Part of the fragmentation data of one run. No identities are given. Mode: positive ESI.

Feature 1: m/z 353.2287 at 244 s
m/z	353.2285	224.9124	178.8888	158.9139	203.1789	173.1309	271.1736	79.0544	133.0325	272.9701	285.1897	261.1827	187.0051	237.0567
Relative	999	122	116	98	98	96	96	89	87	85	85	76	74	74

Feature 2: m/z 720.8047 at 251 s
m/z	720.8063	567.7224	581.7216	647.2703	647.7771	568.2318	582.2244	590.7285	120.0828	582.7296	648.2828	624.2667	601.2691	526.2050
Relative	999	317	271	235	208	153	132	114	110	97	96	95	89	88

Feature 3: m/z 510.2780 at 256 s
m/z	510.2824	474.2631	456.2604	234.9248	467.7456	90.9760	216.9516	137.0013	185.1339	199.1714	494.2618	195.0438	310.8900	334.0417
Relative	999	121	45	40	33	31	31	27	27	27	27	26	26	25

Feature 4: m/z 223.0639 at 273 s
m/z	207.0326	209.0114	169.0373	84.9380	156.9752	179.0731	215.0979	208.9871	189.9860	86.0971	160.9633	175.9749	206.0827	210.0043
Relative	999	448	264	175	157	157	145	127	125	122	113	113	95	86

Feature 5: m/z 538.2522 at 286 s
m/z	538.2490	520.2423	502.2201	184.0753	90.9774	298.9690	130.0426	248.1065	253.9073	501.8034	300.9137	383.0478	203.1406	177.1294
Relative	999	222	146	103	100	79	71	70	67	67	65	61	60	58

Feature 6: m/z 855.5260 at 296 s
m/z	855.5278	465.2510	483.2616	431.2795	447.2465	448.2581	453.2497	453.2896	466.2472	258.1107	311.1413	237.1470	196.1429	775.2031
Relative	999	586	255	243	117	117	99	57	56	54	53	52	50	49

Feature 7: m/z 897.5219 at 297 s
m/z	489.2354	491.2361	490.2413	453.2597	431.2741	492.2325	454.2643	861.5567	432.2787	493.2413	82.9439	483.2621	628.9023	652.3892
Relative	999	303	243	151	124	113	92	89	77	63	60	57	40	38

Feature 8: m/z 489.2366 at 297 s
m/z	465.2501	431.2738	80.9481	447.2383	453.2539	454.2638	483.2585	355.2600	189.1658	433.2493	429.2256	453.2106	411.7205	179.0395
Relative	999	814	555	486	356	271	239	162	154	154	152	150	147	133

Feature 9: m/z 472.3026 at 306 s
m/z	472.3010	397.2713	454.2993	414.2950	431.2730	398.2887	319.6949	158.0152	456.7305	224.8942	255.1018	364.7367	80.9488	228.0477
Relative	999	123	106	26	24	23	23	22	19	18	18	17	17	17

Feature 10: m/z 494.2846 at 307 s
m/z	494.2862	90.9754	456.2495	99.9857	164.9206	465.2600	399.0315	476.3005	445.9706	253.0955	471.2713	188.9248	447.2402	82.9436
Relative	999	147	137	134	134	134	113	103	100	97	97	95	95	92

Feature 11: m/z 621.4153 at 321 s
m/z	540.0074	477.9911	475.9934	558.0172	393.9712	455.9882	415.9733	351.9607	541.0089	413.9814	331.9567	457.9842	269.9398	391.9728
Relative	999	324	311	269	207	166	121	118	106	104	68	65	65	62

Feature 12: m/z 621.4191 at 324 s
m/z	540.0074	477.9887	558.0164	393.9710	413.9754	475.9936	415.9717	331.9558	455.9872	541.0084	351.9565	289.9444	478.9973	125.9934
Relative	999	358	288	248	225	168	141	140	121	97	65	64	56	55

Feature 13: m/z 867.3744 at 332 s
m/z	453.1671	454.1689	455.1700
Relative	999	275	144

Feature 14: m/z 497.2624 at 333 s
m/z	437.1942	438.1961	83.0624	161.0116	120.0869	116.9849	442.8275	259.0658	235.0083	98.9764	124.9907	84.0812	359.2077	255.0334
Relative	999	265	253	131	117	99	94	89	80	76	72	71	69	67

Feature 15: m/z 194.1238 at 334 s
m/z	135.0438	107.0491	134.0674	98.9855	136.9368	140.9212	96.0702	79.0557	115.0521	162.9000	108.0520	85.0433	188.9190	84.9613
Relative	999	531	129	94	78	78	72	64	63	63	61	58	58	55

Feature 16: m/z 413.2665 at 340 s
m/z	413.2714	81.0414	195.0399	365.1594	349.8893	395.2479	103.0365	215.0579	180.9202	226.8996	158.9818	411.3549	119.0836	217.9816
Relative	999	124	108	92	90	83	81	78	76	74	73	66	62	58

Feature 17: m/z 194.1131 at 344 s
m/z	135.0437	107.0506	194.1161	99.0014	108.0591	100.9630	118.9227	105.0677	109.9621	80.0255	97.8729	133.0181	96.0528	137.0480
Relative	999	162	142	79	79	76	76	72	69	62	60	57	54	49

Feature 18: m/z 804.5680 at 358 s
m/z	415.2819	416.2856	433.2919	357.2788
Relative	999	190	170	34

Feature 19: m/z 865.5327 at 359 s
m/z	473.2388	475.2377	474.2433	80.9480	437.2637	476.2426	438.2695	82.9449	565.2132	628.4061	467.2712	780.1013	338.2800	553.2936
Relative	999	410	246	157	122	58	52	46	43	41	40	38	34	32

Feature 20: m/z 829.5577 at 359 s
m/z	437.2648	438.2682	437.1902	415.2827	439.2662	455.2696	829.5513	357.2846	416.2874
Relative	999	280	210	120	64	55	53	37	31

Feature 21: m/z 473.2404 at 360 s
m/z	415.2857	437.2681	431.2386	80.9484	395.2297	438.2660	416.2766	449.2519	358.2834	413.4529	376.1656	82.9484	434.3590	467.2706
Relative	999	516	422	307	224	176	165	134	123	123	107	90	90	90

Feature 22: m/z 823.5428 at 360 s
m/z	823.5416	437.2672	431.2526	467.2638	594.9791	627.3899	449.2621	358.2766	415.2896	416.2548	437.1852	505.2567	794.4377	781.3150
Relative	999	246	187	168	107	101	91	89	80	64	62	60	60	58

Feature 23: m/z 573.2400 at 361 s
m/z	437.2646	438.2668	415.2792	505.2646	90.9828	509.1456	358.0538	514.0984	180.8987	505.2358	456.3037	245.1223	529.2048	177.0465
Relative	999	399	229	166	145	145	139	139	126	123	115	112	112	104

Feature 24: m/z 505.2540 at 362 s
m/z	437.2614	450.2594	438.2685	449.2609	415.2890	431.2448	395.2210	351.2036	423.1813	318.9844	369.1794	411.2029	447.2653	477.2512
Relative	999	336	311	311	253	229	164	147	124	122	102	102	97	87

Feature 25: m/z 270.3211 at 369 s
m/z	186.2208	187.2242	102.1260	86.1035	93.0728	204.0350	128.9518	170.0928	246.0895
Relative	999	304	198	180	180	161	143	129	120

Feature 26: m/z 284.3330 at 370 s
m/z	284.3344	173.0105	108.0434	203.0167	256.1249	192.1828	215.8865	113.0728
Relative	999	108	103	95	92	83	77	72

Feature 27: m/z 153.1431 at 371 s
m/z	125.1068	98.0854	111.0915	97.0843	123.0924	92.0642	113.0993	82.0131	110.0841	112.0969	107.0499	123.0517
Relative	999	892	797	714	571	559	559	547	511	333	297	262

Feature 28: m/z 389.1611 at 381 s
m/z	247.0449	287.0530	211.0286	229.0360	305.0628	230.0387	324.0743	248.0484	323.0756	91.0559	306.0646	175.1435	212.0245	307.0639
Relative	999	383	357	336	216	189	188	163	154	147	144	126	124	85

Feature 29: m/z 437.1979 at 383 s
m/z	437.2004	90.9777	435.1924	378.2529	248.1780	335.0768	140.9662	342.1638	407.2135	102.0913	259.0917	158.9484	162.0800	299.0657
Relative	999	138	123	116	104	102	95	93	83	81	81	78	76	74

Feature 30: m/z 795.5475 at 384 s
m/z	795.5425	158.9644	480.6948	792.5507	736.9570	184.0763	412.8336	645.4745	366.9663	692.9691	226.9512	609.4002	702.1346	234.9453
Relative	999	273	168	142	113	106	103	101	99	94	92	92	92	90

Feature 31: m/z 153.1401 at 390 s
m/z	153.1385	125.1077	96.0809	110.0347	111.0886	104.9550	137.0987	107.0592	107.0880
Relative	999	184	152	134	65	63	61	57	50

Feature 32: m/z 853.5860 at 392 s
m/z	853.5889	446.9059	795.6059	168.0641	310.9266	670.5991	242.9467	611.2221	715.0921	794.5958	226.9531	252.8867	158.9621	804.8953
Relative	999	236	115	79	70	70	65	65	64	60	59	56	55	55

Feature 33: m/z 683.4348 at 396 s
m/z	683.4381	342.8678	552.2358	416.8725	429.0982	158.9644	90.9768	236.9055	111.0464	547.0945	190.9289	273.1337	281.1445	527.8710
Relative	999	119	92	86	78	70	63	61	58	58	53	53	52	50

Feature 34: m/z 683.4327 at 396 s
m/z	683.4389	280.8953	200.9539	107.0872	150.0637	539.3214	436.2189	581.1248	217.9261	264.8697	562.5093	385.2361	226.9521	343.1100
Relative	999	155	142	106	104	93	89	87	85	85	85	83	80	80

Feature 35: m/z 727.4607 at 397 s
m/z	727.4670	320.8632	252.8752	128.9613	456.8375	321.8675	390.1054	121.1009	347.8111	90.9776	158.9671	224.2445	104.1084	438.2143
Relative	999	357	180	166	163	152	142	136	131	125	114	114	106	103

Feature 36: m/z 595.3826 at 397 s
m/z	595.3803	184.8928	252.8789	200.9543	309.8032	280.8934	411.1234	121.1036	282.2742	122.0336	156.0751	410.1078	128.9392	509.2724
Relative	999	235	128	94	87	74	67	64	62	61	61	55	52	51

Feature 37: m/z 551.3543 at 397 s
m/z	551.3586	437.2655	345.2324	465.2447	438.2648	448.3925	481.1466	312.9927	345.1185	414.4131	149.0203	162.9080	82.9468	158.9602
Relative	999	182	107	107	81	79	79	74	74	74	72	70	63	61

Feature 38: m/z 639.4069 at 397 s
m/z	639.4039	200.9508	128.9546	459.1641	505.2578	530.8811	242.9364	348.8671	184.8853	130.0467	637.0926	270.9819	298.9938	340.3225
Relative	999	349	106	104	98	95	88	88	81	79	79	70	68	68

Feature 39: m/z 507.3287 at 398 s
m/z	507.3291	405.3463	271.2036	375.2539	303.1862	188.9225	161.0171	180.0771	387.7318	505.3523	431.1119	238.9081	411.1628	184.8913
Relative	999	149	124	107	98	96	94	94	94	94	92	90	90	77

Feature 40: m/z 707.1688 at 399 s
m/z	707.1696	184.0766	232.9107	226.9514	90.9739	346.7878	158.9604	224.2432	200.9532	370.9550	336.9264	520.7472	437.2770	379.2615
Relative	999	285	245	219	175	163	151	135	121	117	102	102	97	96

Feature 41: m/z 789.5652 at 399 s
m/z	184.0743	789.5646	310.9300	226.9537	378.9157	174.9518	556.8893	200.9554	516.8040	151.0168	184.8895	465.4289	396.0091	514.8893
Relative	999	418	400	270	205	163	117	104	98	91	90	90	83	83

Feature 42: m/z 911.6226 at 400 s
m/z	911.6213	226.9496	190.0560	566.8972	436.1874	306.9196	368.9012	404.9127	844.7809	856.7797	567.7498	576.6904	368.8764	128.9562
Relative	999	211	199	161	141	133	133	133	123	123	121	118	111	108

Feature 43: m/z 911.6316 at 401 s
m/z	911.6311	226.9529	216.9231	514.2518	706.9863	780.5845	386.2030	215.0674	434.8768	309.7574	368.8871	200.9486	510.8989	555.2233
Relative	999	356	189	137	125	125	123	120	120	115	115	113	113	110

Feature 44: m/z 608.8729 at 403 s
m/z	200.9514	605.4213	606.4355	336.9288	201.9554	226.9565	90.9769	292.8767	606.5884	268.8712	103.0786	190.0945	378.9057	344.2236
Relative	999	258	247	116	99	99	94	81	73	64	63	60	57	55

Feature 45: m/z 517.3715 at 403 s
m/z	517.3725	184.8893	264.2688	90.9760	242.8512	225.0495	266.9777	287.1528	192.1065	253.8765	297.1258	128.9517	144.9270	315.2054
Relative	999	216	148	116	69	51	51	48	45	45	45	44	44	44

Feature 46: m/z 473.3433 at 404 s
m/z	473.3439	200.9522	213.0561	90.9754	184.8847	238.1113	422.4778	283.2606	415.3085	284.2398	408.2142	196.9135	200.8112	321.2068
Relative	999	184	165	116	90	84	78	75	70	63	60	51	51	49

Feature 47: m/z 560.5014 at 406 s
m/z	560.5070	200.9522	320.0182	267.1294	92.9796	187.0757	357.1387	356.7548	224.8732	371.2345	231.1658	238.9296	387.2677	182.8921
Relative	999	166	131	111	106	106	106	98	96	96	91	91	91	86

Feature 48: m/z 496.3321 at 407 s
m/z	226.9515	158.9654	496.3273	90.9769	136.9119	408.6787	493.2698	405.3415	128.9529	180.9655	246.8789	425.2275	437.0841	238.9054
Relative	999	982	817	271	92	83	81	78	73	72	72	72	69	67

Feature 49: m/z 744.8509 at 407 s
m/z	200.9534	336.9321	226.9479	499.1544	184.0691	264.9305	249.1125	337.9314	200.9881	407.1710	242.9342	662.3742	414.7797	631.2734
Relative	999	569	343	162	141	124	117	106	87	85	80	80	78	77

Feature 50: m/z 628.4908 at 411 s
m/z	560.5048	561.5078	562.5080	226.9535	128.9558	558.2566	453.2530	212.0679	226.8844	244.1409	90.9773	424.9577	611.3748	626.5806
Relative	999	691	221	210	156	85	77	76	76	76	70	65	65	63

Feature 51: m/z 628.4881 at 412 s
m/z	560.4976	561.5026	158.9641	226.9523	562.5088	218.9229	231.1877	384.2130	223.0741	337.1721	169.1428	326.2331	315.3500	449.2111
Relative	999	478	145	142	102	97	64	59	58	56	54	54	52	51

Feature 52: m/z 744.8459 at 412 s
m/z	200.9535	336.9258	226.9494	158.9655	362.9264	540.9153	426.8274	320.8684	472.9020	175.1383	407.3001	184.8957	742.4710	388.8715
Relative	999	449	247	153	142	138	132	118	118	110	109	107	105	92

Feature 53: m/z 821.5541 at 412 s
m/z	821.5511	184.0743	200.9531	226.9521	158.9654	766.5806	377.2423	642.5783	561.5104	573.5236	416.8718	242.9362	91.9848	380.3423
Relative	999	822	171	134	122	118	84	79	73	67	66	62	57	55

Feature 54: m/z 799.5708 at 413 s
m/z	355.2624	184.0736	356.2708	320.8625	226.9553	200.9471	185.0781	430.9254	326.8998	394.8811	322.8861	745.5337	140.0650	184.8892
Relative	999	534	227	142	135	95	86	81	79	76	75	74	70	66

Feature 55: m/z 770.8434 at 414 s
m/z	226.9510	362.9255	430.9091	560.4990	264.2666	561.5079	184.0715	574.5601	158.9651	227.9564	363.9273	200.9474	503.2332	562.5281
Relative	999	167	160	135	121	87	85	79	71	70	67	58	56	56

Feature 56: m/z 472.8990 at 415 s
m/z	471.3321	200.9542	111.0823	344.8117	201.0193	176.9825	343.2226	205.0471	208.9955	285.2125	156.9462	184.8883	445.2811	226.9530
Relative	999	790	101	101	95	93	93	91	84	78	76	74	72	67

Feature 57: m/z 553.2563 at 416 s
m/z	553.2532	550.6304	551.6339	90.9777	158.9629	420.1889	437.2689	264.2669	419.1822	296.2946	376.1665	213.9584	374.8521	357.0742
Relative	999	461	141	112	110	87	78	76	69	40	35	35	34	33

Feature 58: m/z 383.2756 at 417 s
m/z	383.2755	251.1258	268.9378	273.8374	323.1544	375.7035	120.9880	363.1684	340.3643	242.0710	377.7858	315.1933	381.2167
Relative	999	89	85	82	65	60	59	59	55	54	42	40	33

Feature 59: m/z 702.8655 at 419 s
m/z	226.9514	158.9643	362.9297	90.9775	689.7767	437.2128	294.8619	397.9910	227.9558	226.7949	294.9347	511.3036	184.0806
Relative	999	220	120	102	44	41	40	38	36	34	33	32	31

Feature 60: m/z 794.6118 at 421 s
m/z	794.6099	388.8532	226.9527	200.9526	336.9388	158.9615	472.9040	320.8572	456.8401	352.9026	184.0744	318.8733	738.5552	250.8913
Relative	999	93	88	79	78	74	65	50	49	44	41	41	40	37

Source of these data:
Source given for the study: multiple bacteria species
Instrument: maXis
Medium: fecal culture medium with bile salts
Method: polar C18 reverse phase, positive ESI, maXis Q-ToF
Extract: methanol
Material: bacterial culture
Strain: Porphyromonas sp. KLE1280
Time: 72 h anaerobic incubation
Title: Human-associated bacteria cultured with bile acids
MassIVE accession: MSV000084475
